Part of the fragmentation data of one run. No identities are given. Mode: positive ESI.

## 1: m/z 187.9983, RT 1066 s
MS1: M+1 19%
104.9922 (100)
105.9956 (100)

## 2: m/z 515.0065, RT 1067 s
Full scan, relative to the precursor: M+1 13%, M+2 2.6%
104.9922 (100)
186.9952 (70)
268.9978 (4)

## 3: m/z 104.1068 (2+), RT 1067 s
58.0653 (2)
59.0731 (1)
60.0809 (14)
104.1068 (100)

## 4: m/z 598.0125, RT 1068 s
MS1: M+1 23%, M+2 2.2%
104.9922 (100)
105.9955 (16)
186.9952 (80)
187.9985 (32)
268.9978 (9)
270.0012 (6)

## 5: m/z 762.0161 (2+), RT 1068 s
104.9922 (67)
105.9955 (7)
186.9952 (100)
187.9985 (26)
268.9977 (38)
270.0011 (16)

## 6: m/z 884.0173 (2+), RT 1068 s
186.9952 (56)
268.9977 (100)
270.0011 (3)
351.0005 (5)
433.0037 (9)

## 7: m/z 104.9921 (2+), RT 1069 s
53.8474 (7)
56.4676 (7)
60.0809 (61)
61.0843 (100)
64.6269 (9)
66.4804 (7)
72.8727 (8)
73.4525 (8)
77.2608 (7)
92.7439 (8)
104.9923 (9)
118.9221 (9)

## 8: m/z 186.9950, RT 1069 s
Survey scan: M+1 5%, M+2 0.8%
104.9922 (100)

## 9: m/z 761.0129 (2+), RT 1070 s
104.9922 (56)
186.9952 (100)
268.9977 (41)

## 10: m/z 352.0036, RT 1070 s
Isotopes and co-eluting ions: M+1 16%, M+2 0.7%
104.9923 (100)
105.9956 (33)
186.9953 (8)
187.9986 (8)

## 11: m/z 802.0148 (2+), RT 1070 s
186.9953 (68)
268.9979 (100)
270.0013 (3)
351.0007 (4)
433.0039 (6)

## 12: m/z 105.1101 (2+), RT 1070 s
58.0653 (1)
59.0686 (1)
60.0809 (6)
61.0843 (9)
105.1110 (100)

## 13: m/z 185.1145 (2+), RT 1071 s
62.5878 (1)
64.4123 (1)
66.2824 (1)
66.3905 (1)
68.9285 (1)
76.3833 (1)
94.6094 (1)
130.5056 (1)
133.1086 (1)
138.2134 (1)
142.1152 (1)
155.8157 (1)
176.4575 (1)
185.1147 (100)

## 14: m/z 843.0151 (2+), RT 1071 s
186.9953 (63)
268.9979 (100)

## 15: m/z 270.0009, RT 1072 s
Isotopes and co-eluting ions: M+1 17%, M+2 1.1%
104.9922 (100)
105.9956 (47)

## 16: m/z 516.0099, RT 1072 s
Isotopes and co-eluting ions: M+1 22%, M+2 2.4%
104.9922 (100)
105.9956 (20)
186.9953 (55)
187.9986 (27)

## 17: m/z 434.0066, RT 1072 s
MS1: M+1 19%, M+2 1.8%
104.9922 (100)
105.9956 (25)
186.9952 (17)
187.9986 (11)

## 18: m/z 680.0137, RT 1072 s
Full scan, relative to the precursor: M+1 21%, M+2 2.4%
104.9922 (68)
105.9955 (9)
186.9953 (100)
187.9986 (32)
268.9978 (27)
270.0013 (15)

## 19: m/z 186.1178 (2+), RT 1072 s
54.3748 (1)
65.6986 (1)
72.6420 (1)
87.2703 (1)
91.6204 (2)
95.9571 (1)
101.7475 (1)
101.9164 (1)
111.2380 (1)
114.4751 (1)
161.7719 (1)
169.7046 (1)
186.1181 (100)
190.7502 (1)

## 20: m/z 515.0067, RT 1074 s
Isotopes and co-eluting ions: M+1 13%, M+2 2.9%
104.9922 (100)
186.9953 (69)
268.9979 (4)

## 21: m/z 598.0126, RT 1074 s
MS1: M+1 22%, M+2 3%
104.9922 (100)
105.9956 (17)
186.9953 (80)
187.9986 (31)
268.9144 (3)
268.9979 (8)
270.0014 (6)

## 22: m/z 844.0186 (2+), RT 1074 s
186.9953 (72)
187.9986 (15)
268.9979 (100)
270.0012 (37)
350.9172 (4)

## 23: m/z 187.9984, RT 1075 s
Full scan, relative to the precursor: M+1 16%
104.9923 (100)
105.9956 (95)

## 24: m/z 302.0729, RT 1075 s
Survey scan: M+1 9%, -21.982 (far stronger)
86.0964 (4)
168.9637 (6)
198.9742 (100)

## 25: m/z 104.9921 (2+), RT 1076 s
51.5421 (6)
53.7218 (6)
59.8424 (7)
60.0810 (58)
61.0844 (100)
64.4556 (7)
66.4908 (6)
69.2823 (8)
77.6556 (6)
83.3281 (7)
86.5544 (7)
96.6423 (7)
98.2948 (7)
108.6585 (8)

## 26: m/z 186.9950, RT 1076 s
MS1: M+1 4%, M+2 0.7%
104.9923 (100)

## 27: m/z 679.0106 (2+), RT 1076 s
104.9922 (59)
186.9953 (100)
268.9145 (9)
268.9979 (31)
350.9172 (4)

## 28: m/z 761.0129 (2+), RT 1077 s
104.9922 (58)
186.9953 (100)
268.9146 (10)
268.9979 (40)
350.9172 (6)

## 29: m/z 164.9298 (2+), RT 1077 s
62.9819 (40)
164.9300 (100)

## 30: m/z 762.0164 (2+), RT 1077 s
104.9922 (68)
105.9956 (8)
186.9953 (100)
187.9986 (26)
268.9145 (9)
268.9979 (37)
270.0013 (16)
350.9172 (7)

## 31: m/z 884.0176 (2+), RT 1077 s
186.9953 (62)
268.9979 (100)
270.0012 (3)
350.9172 (11)
351.0006 (4)
432.9206 (6)
433.0038 (9)
514.9241 (11)
596.9266 (9)

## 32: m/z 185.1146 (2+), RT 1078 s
66.3637 (1)
68.4724 (1)
101.0828 (1)
125.2245 (1)
134.6461 (1)
147.6146 (1)
178.7746 (1)
185.1148 (100)
189.4507 (1)

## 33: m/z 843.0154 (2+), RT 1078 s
186.9953 (65)
268.9148 (5)
268.9980 (100)
350.9174 (14)

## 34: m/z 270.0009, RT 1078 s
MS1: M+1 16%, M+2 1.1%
104.9923 (100)
105.9956 (48)

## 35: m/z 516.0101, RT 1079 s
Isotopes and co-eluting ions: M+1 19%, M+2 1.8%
104.9923 (100)
105.9956 (20)
186.9953 (57)
187.9987 (26)
268.9146 (3)

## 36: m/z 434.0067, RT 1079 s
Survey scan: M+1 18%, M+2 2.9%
104.9923 (100)
105.9956 (25)
186.9953 (16)
187.9987 (11)

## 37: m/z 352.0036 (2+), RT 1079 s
104.9923 (100)
105.9956 (33)
186.9120 (12)
186.9954 (8)
187.9987 (8)
204.9224 (5)

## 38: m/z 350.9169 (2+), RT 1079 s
104.9923 (100)
186.9119 (22)
186.9953 (13)
204.9224 (4)

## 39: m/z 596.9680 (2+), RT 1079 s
104.9922 (100)
186.9119 (4)
186.9953 (94)
268.9145 (15)
268.9979 (12)
350.9173 (5)

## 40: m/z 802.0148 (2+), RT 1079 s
186.9953 (81)
268.9145 (5)
268.9979 (100)
350.9172 (25)
351.0008 (3)
432.9205 (13)
433.0037 (6)
514.9240 (20)
596.8458 (5)
596.9264 (14)
678.8442 (5)

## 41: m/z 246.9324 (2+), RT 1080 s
82.9448 (5)
164.9300 (100)
186.9119 (9)

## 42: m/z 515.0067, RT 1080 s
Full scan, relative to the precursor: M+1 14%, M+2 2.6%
104.9922 (100)
186.9953 (71)
268.9144 (4)
268.9979 (5)

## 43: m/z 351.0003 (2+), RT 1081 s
104.9922 (100)
186.9119 (22)
186.9953 (13)
204.9224 (4)

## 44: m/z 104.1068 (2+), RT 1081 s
58.0653 (2)
60.0810 (15)
104.1069 (100)

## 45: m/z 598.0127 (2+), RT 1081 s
104.9922 (100)
105.9956 (16)
186.9118 (3)
186.9953 (77)
187.9986 (31)
268.9145 (11)
268.9979 (8)
270.0013 (6)
350.9172 (5)

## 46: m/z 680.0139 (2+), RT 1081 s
104.9922 (73)
105.9956 (9)
186.9953 (100)
187.9986 (33)
268.9145 (14)
268.9978 (26)
270.0013 (14)
350.9172 (7)

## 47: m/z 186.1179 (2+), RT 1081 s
57.6158 (1)
63.7164 (1)
91.6209 (1)
91.6908 (1)
104.9921 (1)
106.8064 (1)
124.9372 (1)
127.5703 (1)
128.2844 (1)
132.9820 (1)
146.7998 (1)
165.5395 (1)
186.1182 (100)
194.9507 (1)

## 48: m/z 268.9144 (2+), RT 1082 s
104.9923 (100)
186.9118 (3)

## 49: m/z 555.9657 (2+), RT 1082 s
104.9922 (86)
186.9116 (8)
186.9953 (38)
268.9144 (68)
268.9977 (4)
350.9173 (100)
432.9203 (14)
450.8478 (6)
514.8409 (4)
514.9240 (5)

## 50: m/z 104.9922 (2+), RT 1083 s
50.3929 (51)
57.9640 (55)
59.5543 (55)
60.1701 (47)
60.7655 (58)
60.8939 (54)
69.2973 (60)
72.2125 (62)
83.0837 (55)
89.9007 (66)
98.2003 (72)
104.9922 (100)
116.8438 (62)
119.5811 (67)

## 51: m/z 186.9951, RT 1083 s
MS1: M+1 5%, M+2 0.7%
104.9923 (100)

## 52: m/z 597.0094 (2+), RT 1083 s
104.9922 (100)
186.9118 (4)
186.9953 (94)
268.9145 (15)
268.9979 (12)
350.9173 (5)

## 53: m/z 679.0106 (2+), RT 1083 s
104.9922 (62)
186.9953 (100)
268.9145 (15)
268.9979 (31)
350.9172 (7)

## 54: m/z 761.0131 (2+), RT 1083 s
104.9922 (39)
186.9952 (100)
268.9145 (14)
268.9977 (85)
350.9171 (17)

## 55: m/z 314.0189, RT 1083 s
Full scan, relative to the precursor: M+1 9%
62.9819 (3)
120.0032 (21)
150.0137 (100)

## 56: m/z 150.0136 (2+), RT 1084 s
62.9819 (69)
120.0032 (100)
150.0138 (66)

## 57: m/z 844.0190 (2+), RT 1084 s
186.9952 (73)
187.9985 (16)
268.9147 (6)
268.9978 (100)
270.0012 (37)
350.9172 (12)
351.9206 (4)

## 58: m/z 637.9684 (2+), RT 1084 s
104.9922 (86)
186.9116 (5)
186.9953 (54)
268.9144 (31)
268.9979 (16)
350.9173 (100)
432.9205 (28)
514.8419 (4)
514.9242 (22)
596.9263 (5)

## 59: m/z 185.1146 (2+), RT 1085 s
58.0395 (1)
76.9184 (1)
80.3164 (1)
80.7534 (1)
84.2567 (1)
88.4807 (1)
90.5351 (1)
93.4318 (1)
118.4287 (1)
129.6504 (1)
132.9424 (1)
147.2872 (1)
153.8632 (1)
185.1148 (100)

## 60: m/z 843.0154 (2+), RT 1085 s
186.9953 (64)
268.9147 (6)
268.9979 (100)
350.9173 (13)

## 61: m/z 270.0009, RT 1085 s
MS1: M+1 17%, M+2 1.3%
104.9923 (100)
105.9956 (46)

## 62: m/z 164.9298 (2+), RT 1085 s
62.9819 (40)
164.9300 (100)

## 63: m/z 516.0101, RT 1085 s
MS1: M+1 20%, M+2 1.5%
104.9922 (100)
105.9956 (19)
186.9953 (54)
187.9986 (27)

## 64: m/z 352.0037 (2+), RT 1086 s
104.9923 (100)
105.9956 (34)
186.9119 (11)
186.9953 (8)
187.9987 (8)
204.9224 (3)

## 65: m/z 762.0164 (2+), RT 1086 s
105.9955 (5)
186.9952 (100)
187.9985 (26)
268.9145 (9)
268.9977 (77)
270.0011 (33)
350.9171 (12)
351.9205 (4)

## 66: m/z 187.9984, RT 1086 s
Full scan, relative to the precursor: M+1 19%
104.9923 (97)
105.9956 (100)

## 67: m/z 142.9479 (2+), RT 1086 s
124.9375 (100)
142.9480 (69)

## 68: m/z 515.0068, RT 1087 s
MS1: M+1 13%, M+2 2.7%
104.9922 (100)
186.9953 (67)
268.9145 (3)
268.9979 (4)

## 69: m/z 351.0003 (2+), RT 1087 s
104.9922 (100)
186.9119 (16)
186.9953 (13)

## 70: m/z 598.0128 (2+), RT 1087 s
104.9922 (100)
105.9956 (16)
186.9953 (77)
187.9986 (31)
268.9145 (8)
268.9979 (8)
270.0013 (6)
350.9173 (4)

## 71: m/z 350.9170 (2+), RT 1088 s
104.9923 (100)
186.9119 (15)
186.9953 (12)

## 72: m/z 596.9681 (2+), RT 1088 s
104.9922 (100)
186.9952 (94)
268.9145 (10)
268.9978 (12)
350.9172 (4)

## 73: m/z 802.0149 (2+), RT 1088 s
186.9953 (78)
268.9146 (4)
268.9979 (100)
350.9172 (19)
351.0006 (3)
432.9206 (9)
433.0037 (6)
514.9241 (15)
596.9265 (11)

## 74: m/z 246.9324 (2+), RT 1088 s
82.9448 (7)
104.9923 (3)
164.9299 (100)
186.9118 (8)

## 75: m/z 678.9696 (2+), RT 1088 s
104.9922 (61)
186.9952 (100)
268.9145 (11)
268.9978 (31)
350.9171 (5)

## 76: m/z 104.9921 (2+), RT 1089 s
52.5611 (62)
54.4107 (64)
55.5157 (62)
57.8542 (63)
76.8668 (85)
79.9195 (74)
84.9826 (74)
89.3986 (70)
98.7056 (100)
101.3363 (80)
111.6759 (93)
112.9910 (77)
118.7668 (79)

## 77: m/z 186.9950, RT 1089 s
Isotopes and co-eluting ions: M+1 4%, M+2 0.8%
104.9922 (100)

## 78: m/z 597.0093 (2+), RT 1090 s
104.9922 (100)
186.9952 (94)
268.9144 (8)
268.9978 (12)
350.9171 (4)

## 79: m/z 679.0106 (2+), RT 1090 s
104.9922 (59)
186.9952 (100)
268.9145 (10)
268.9978 (32)
350.9171 (5)

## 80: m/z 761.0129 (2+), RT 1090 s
104.9922 (38)
186.9952 (100)
268.9145 (9)
268.9977 (88)
350.9171 (12)

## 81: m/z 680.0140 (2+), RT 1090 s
104.9922 (69)
105.9956 (9)
186.9953 (100)
187.9986 (31)
268.9145 (8)
268.9979 (26)
270.0013 (15)
350.9174 (5)

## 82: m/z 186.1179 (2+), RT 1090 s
50.9093 (1)
60.1460 (1)
66.9995 (1)
72.6032 (1)
91.6238 (2)
106.5110 (2)
114.5976 (1)
117.7182 (1)
130.7823 (1)
133.6534 (1)
171.4477 (1)
186.1181 (100)
191.9548 (1)
198.2817 (1)

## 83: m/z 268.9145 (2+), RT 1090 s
104.9923 (100)

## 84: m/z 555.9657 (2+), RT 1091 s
104.9922 (82)
186.9116 (8)
186.9952 (36)
268.9144 (65)
268.9976 (4)
350.9172 (100)
432.9205 (15)
450.8473 (3)
514.8406 (3)
514.9240 (5)

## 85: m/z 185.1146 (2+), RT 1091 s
55.0871 (1)
65.0181 (1)
66.4236 (1)
68.9052 (1)
78.7725 (1)
79.7937 (1)
87.3241 (1)
90.4763 (1)
96.2832 (1)
97.6880 (1)
98.0880 (1)
106.3083 (1)
183.5370 (1)
185.1148 (100)

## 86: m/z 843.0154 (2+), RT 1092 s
186.9953 (65)
268.9147 (4)
268.9979 (100)
350.9173 (9)

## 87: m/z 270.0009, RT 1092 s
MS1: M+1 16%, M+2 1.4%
104.9923 (100)
105.9956 (49)

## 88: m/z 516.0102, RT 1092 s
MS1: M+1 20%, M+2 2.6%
104.9922 (100)
105.9956 (19)
186.9953 (56)
187.9986 (28)

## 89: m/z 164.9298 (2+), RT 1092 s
62.9819 (40)
164.9300 (100)

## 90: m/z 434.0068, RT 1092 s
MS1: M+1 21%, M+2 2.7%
104.9922 (100)
105.9956 (25)
186.9953 (16)
187.9986 (11)

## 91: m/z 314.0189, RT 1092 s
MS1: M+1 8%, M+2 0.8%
62.9819 (4)
120.0032 (20)
150.0137 (100)

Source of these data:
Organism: Mus musculus
MS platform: Thermo Exactive Plus Orbitrap
Genotype: wild type
Material: bone marrow-derived macrophages
Time: 9 h
Method: HILIC, positive mode
Treatment: cystine starvation plus LPS
Run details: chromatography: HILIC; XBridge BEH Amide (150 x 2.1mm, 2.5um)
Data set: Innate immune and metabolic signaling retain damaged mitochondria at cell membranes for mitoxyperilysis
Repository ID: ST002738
